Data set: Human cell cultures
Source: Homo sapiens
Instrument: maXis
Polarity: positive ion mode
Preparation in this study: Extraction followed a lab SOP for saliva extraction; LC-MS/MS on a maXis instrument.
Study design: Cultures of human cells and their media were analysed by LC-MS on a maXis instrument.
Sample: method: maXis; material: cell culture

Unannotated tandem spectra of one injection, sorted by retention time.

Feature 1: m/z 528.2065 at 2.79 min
Abundant (>25%) | 525.2893 526.2910
Less abundant (5-25%) | 98.0643 140.0734 176.0725 176.0950 197.0949 284.1001 336.1034 351.1615 352.1624 353.1597 369.1674 528.1999
Low abundance (<5%) | 160.0427 202.1129 216.9498 218.0697 220.8647 278.8601 303.1451 319.9785 327.1218 335.1321 365.9380 478.9343 510.1673 526.1511

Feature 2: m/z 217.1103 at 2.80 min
Abundant (>25%) | 173.0820 217.1120
Less abundant (5-25%) | 111.0468 129.0517 137.0988 155.0750 169.1138 174.0764 181.1191 201.0680
Low abundance (<5%) | 113.0633

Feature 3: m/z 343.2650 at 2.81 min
Abundant (>25%) | 107.0803 237.1976 264.1669
Less abundant (5-25%) | 107.0672 109.0897 146.0443 177.1939 195.0576 202.0821 220.1765 223.9306 235.1702 238.2281 251.0925 278.1315 281.1846 281.2327 282.0786 302.7513 316.6801 319.9843 320.0721 325.0691 327.2127 328.2370 332.9713
Low abundance (<5%) | 278.1884

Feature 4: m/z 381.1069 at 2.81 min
Abundant (>25%) | 160.0423
Less abundant (5-25%) | 84.0020 114.0423 122.0250 130.0511 140.0249 156.1070 161.0475 177.0363 185.0380 202.1065 220.0446 221.1068 236.0257 241.0354 272.1577 297.0932 298.0518 335.1100 355.0745 379.2189
Low abundance (<5%) | 134.0330 179.0419 217.0667 218.0692 231.0431 257.0422 379.1210

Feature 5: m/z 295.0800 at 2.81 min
Abundant (>25%) | 122.0316 134.0283 160.0424 161.0403 176.0708 220.0412
Less abundant (5-25%) | 91.0566 114.0391 116.0666 124.0250 133.0432 143.0596 154.0350 162.0336 178.0694 185.0689 192.0108 217.0670 245.1450 246.1227 255.0391 267.8783 279.0767 279.2308 293.1636

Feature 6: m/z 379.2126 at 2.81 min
Abundant (>25%) | 160.0442 177.0338
Less abundant (5-25%) | 109.0796 123.1246 130.0468 133.9779 151.0964 159.0692 160.0035 161.0464 176.0718 177.0798 189.0730 202.0046 203.0675 217.0724 217.1296 220.0602 228.1235 229.1397 231.0407 235.0178 260.1151 261.0368 272.1144 282.0858 295.0851 298.0461

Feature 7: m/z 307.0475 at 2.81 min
Abundant (>25%) | 107.0666 110.0620 160.0474 217.1089 218.8803 226.1304 231.0514 241.0195 252.9545 272.0894 303.0295 305.2025
Less abundant (5-25%) | 122.0274 179.0351 202.8550 231.1630 242.2368 281.1235 285.0694 288.0601
Low abundance (<5%) | 249.0421 285.9811

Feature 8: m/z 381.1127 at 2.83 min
Abundant (>25%) | 160.0482 177.0355
Less abundant (5-25%) | 102.0511 114.0386 122.0134 123.1114 130.0382 130.0557 133.0280 145.0374 162.0335 170.0926 176.0712 185.0366 199.0738 217.0618 231.0195 231.0581 244.0385 245.0572 257.2926 297.0670 298.0750 299.0704 335.0922 336.0860 338.0581 356.9201

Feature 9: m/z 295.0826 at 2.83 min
Abundant (>25%) | 160.0408 176.0737 185.1485 199.0553 255.0415
Less abundant (5-25%) | 91.0554 98.9881 114.0280 120.0922 122.0313 123.0367 132.1150 134.0347 143.0871 144.0543 148.0768 161.0573 162.0525 203.0876 213.9699 218.0713 220.0376 245.0977 249.8972 253.0044 255.0139 289.1058 293.1142

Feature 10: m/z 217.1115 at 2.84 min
Abundant (>25%) | 101.0604 117.9846 129.0489 151.9262 153.1249 155.0608 173.0718 174.0815 175.9738 176.9529 193.0766 199.0728 199.0972
Less abundant (5-25%) | 175.9475

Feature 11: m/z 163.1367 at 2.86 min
Abundant (>25%) | 89.0622 101.0989 107.0718 163.1352
Less abundant (5-25%) | 83.0859

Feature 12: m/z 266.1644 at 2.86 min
Abundant (>25%) | 152.9570 187.0966 217.1164 249.1375
Less abundant (5-25%) | 115.0663 117.1551 143.0728 157.0576 161.0834 182.0040 217.0852 247.0597 250.1367

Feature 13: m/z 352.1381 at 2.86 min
Abundant (>25%) | 160.0440 335.1026
Less abundant (5-25%) | 161.0510 176.0747 193.0982 217.0654 220.0428 309.1226 337.1149 352.1335
Low abundance (<5%) | 98.0615 120.0865 151.0977 157.0466 173.1511 183.1418 189.0419 195.1094 201.0699 202.1070 204.0491 222.0391 231.0488 241.0246 307.0274 336.1174 336.1608 344.0916

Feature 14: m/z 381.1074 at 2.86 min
Abundant (>25%) | 160.0426 231.0508 298.0558
Less abundant (5-25%) | 99.0578 122.0264 140.9982 148.0759 176.0457 177.0367 178.0022 179.0539 180.0726 199.0753 202.0367 208.0985 210.1034 217.0630 219.0617 220.0507 235.0211 251.1585 273.0002 302.0702 306.0410 317.0440 335.1023 336.1044 370.0790

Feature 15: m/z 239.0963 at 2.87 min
Abundant (>25%) | 119.9610 165.1071 192.1443 231.2352

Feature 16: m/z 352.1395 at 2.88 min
Abundant (>25%) | 128.0533 160.0434 174.0583 217.0650 309.1269 335.1023
Less abundant (5-25%) | 114.0378 116.0694 161.0506 162.0405 164.0545 175.0568 176.0692 177.1002 189.0702 193.0972 202.0355 204.0504 220.0403 221.0421 263.1151 282.2341 310.1223
Low abundance (<5%) | 115.0241 177.0684 178.0893 336.1118 348.8561

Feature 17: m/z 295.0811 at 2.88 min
Abundant (>25%) | 134.0249 160.0435 176.0691 217.0649 279.0788
Less abundant (5-25%) | 88.0217 114.0415 132.0905 136.0433 142.0359 160.0777 162.0318 165.9984 171.0579 185.0640 212.1222 220.0370 227.1754 247.1517 251.0728 255.0497 278.8888

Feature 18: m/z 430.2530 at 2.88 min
Abundant (>25%) | 123.1149 216.1225
Less abundant (5-25%) | 110.0729 159.0659 226.0654 230.9364 255.1638 259.8647 262.8439 292.0176 309.0893 332.1025 362.8195 365.1916 369.9186
Low abundance (<5%) | 161.0580 242.1351

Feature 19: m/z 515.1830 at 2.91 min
Abundant (>25%) | 160.0400 217.0640 218.0631 220.0432 335.1071 338.1220 479.1491 497.1556 499.1566
Less abundant (5-25%) | 115.0241 171.0537 177.0753 191.0605 194.0250 194.0879 221.0460 271.0880 283.1231 309.1207 309.1492 320.1156 336.1136 364.0826 395.1369 461.1365 479.6993 498.1125 500.1507

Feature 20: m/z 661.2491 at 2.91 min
Abundant (>25%) | 309.1261
Less abundant (5-25%) | 174.0593 263.1227 310.1290 311.1251 353.1168
Low abundance (<5%) | 128.0547 160.0440 177.1069 354.1184

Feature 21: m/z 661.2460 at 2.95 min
Abundant (>25%) | 309.1269
Less abundant (5-25%) | 174.0589 263.1210 310.1300 353.1164
Low abundance (<5%) | 160.0422 177.1046 311.1276 354.1170 355.1102

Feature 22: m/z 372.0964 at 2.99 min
Abundant (>25%) | 177.1019 178.1052 192.0348 210.0431 211.0469 273.0552 291.0648 292.0665 309.1272 365.0941
Less abundant (5-25%) | 122.0782 128.0584 174.0561 174.0760 195.0462 229.0555 231.1175 239.0859 252.1648 253.1297 269.0950 271.1038 310.1212 328.0999 328.1234 331.1043 332.0976 367.0791

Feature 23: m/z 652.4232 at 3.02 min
Abundant (>25%) | 85.0638 89.0582 133.0850 283.1772 353.1098 635.3884 636.3750
Less abundant (5-25%) | 160.0465 177.1120 203.0810 253.1394 283.0841 294.0431 299.1590 305.1512 309.0937 309.1241 309.2093 331.9525 346.1348 348.1924 354.1168 425.0964 425.2061 448.2234 513.0597 586.1260 636.4290

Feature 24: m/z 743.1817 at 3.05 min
Abundant (>25%) | 136.0708 192.0311 229.0643 273.0479 291.0816 299.0539 309.1223 333.2847 335.1170 353.1148 354.1276 355.1297 390.1425 402.0500 425.0945 500.1643 540.1534 563.1721 581.1822 582.1593 584.7990 619.8310 655.1863 700.2146 743.1917
Less abundant (5-25%) | 385.0197 391.0586 585.1785

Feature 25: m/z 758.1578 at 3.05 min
Abundant (>25%) | 187.0772 192.0118 193.0005 211.0134 230.1371 231.1451 243.0876 264.0241 285.0723 289.0227 306.0320 307.0408 308.0462 309.1341 353.1194 465.1097 514.2075 558.1788 592.1773 609.6504 610.1122 622.0485 636.1797 637.1727 670.1541 671.1552 750.3127
Less abundant (5-25%) | 476.0108

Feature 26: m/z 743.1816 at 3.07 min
Abundant (>25%) | 192.0313 199.0966 251.1131 292.0665 309.1259 353.1145 392.0589 425.1185 581.1785 655.1889 712.3813 743.1749
Less abundant (5-25%) | 211.0425 216.0746 217.0588 224.0647 230.0666 237.0260 273.0541 274.0592 291.0522 310.1272 387.0404 408.1277 421.1831 507.1515 537.1800 699.1861

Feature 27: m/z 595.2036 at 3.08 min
Abundant (>25%) | 160.0420 309.1247 353.1194
Less abundant (5-25%) | 174.0572 176.0553 190.0187 205.9944 207.0023 220.0440 243.1285 262.0715 263.1355 271.0295 310.1307 323.0314 331.1193 332.1106 336.1192 352.3044 354.1199 369.9928 382.0111 409.1907 428.9767 435.2563 493.0959 506.1501 549.6584

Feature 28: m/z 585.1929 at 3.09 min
Abundant (>25%) | 233.0721 309.1218 353.1161
Less abundant (5-25%) | 128.0524 130.0835 173.0370 177.1003 179.9719 183.0403 199.1449 204.2131 218.1341 234.0743 263.1204 272.0405 276.0019 285.0652 310.1238 352.0689 354.1112 354.1717 355.1048 356.1137 465.2008 503.1272 524.1522 550.9973 583.3042

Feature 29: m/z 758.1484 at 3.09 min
Abundant (>25%) | 160.0428 230.1416 263.0315 284.0634 289.0255 291.0293 307.0330 308.0322 309.1231 309.1516 310.1265 317.0320 353.1144 363.0445 592.1768 593.1807 636.1686 670.1611 714.1497
Less abundant (5-25%) | 230.0147 271.0185 287.0126 288.0325 365.0511 425.9610 456.7644 546.1711 671.1382

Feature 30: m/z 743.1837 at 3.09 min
Abundant (>25%) | 160.0464 273.0600 287.1085 353.1204 354.1109
Less abundant (5-25%) | 162.0982 175.0673 178.1116 231.9988 255.0440 294.1358 301.1738 310.1279 327.0424 347.1026 365.1047 369.0811 391.0833 445.1567 468.0710 475.1206 508.1649 541.1411 577.2864 584.1477 655.1674 693.6970 699.1734
